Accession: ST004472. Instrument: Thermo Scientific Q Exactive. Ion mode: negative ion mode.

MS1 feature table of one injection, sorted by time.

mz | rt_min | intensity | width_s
329.588 | 2.56 | 1.5e5 | 6
263.130 | 2.56 | 6.8e5 | 9
169.123 | 2.56 | 3.5e5 | 8
274.048 | 2.56 | 3.4e5 | 5
350.175 | 2.56 | 1.7e5 | 6
134.894 | 2.57 | 1.7e5 | 16
329.086 | 2.57 | 4.4e5 | 6
274.099 | 2.57 | 3.0e5 | 5
221.104 | 2.57 | 1.6e5 | 18
549.103 | 2.57 | 1.3e5 | 5
296.456 | 2.57 | 1.2e5 | 5
697.317 | 2.58 | 1.4e5 | 8
188.035 | 2.58 | 9.7e5 | 14
264.138 | 2.58 | 3.3e5 | 6
480.272 | 2.59 | 2.7e5 | 5
247.995 | 2.59 | 1.3e5 | 7
331.191 | 2.59 | 1.8e5 | 10
473.327 | 2.59 | 1.3e5 | 8
923.503 | 2.60 | 5.3e5 | 7
167.107 | 2.60 | 2.1e5 | 9
441.337 | 2.60 | 1.4e5 | 4
234.109 | 2.60 | 1.3e5 | 6
138.019 | 2.60 | 8.9e5 | 10
343.149 | 2.60 | 7.7e5 | 9
695.239 | 2.60 | 7.3e5 | 5
295.228 | 2.60 | 6.2e5 | 7
216.106 | 2.60 | 2.5e5 | 5
361.238 | 2.60 | 2.3e5 | 10
259.075 | 2.60 | 1.9e5 | 7
357.164 | 2.60 | 1.6e5 | 11
372.160 | 2.60 | 1.4e5 | 11
142.917 | 2.61 | 4.3e5 | 9
140.919 | 2.61 | 4.0e5 | 9
241.181 | 2.61 | 1.8e5 | 6
350.157 | 2.61 | 1.3e5 | 7
240.064 | 2.61 | 1.2e5 | 4
347.116 | 2.61 | 5.0e5 | 5
309.243 | 2.61 | 1.4e5 | 6
518.288 | 2.61 | 1.3e5 | 7
356.157 | 2.62 | 2.0e5 | 8
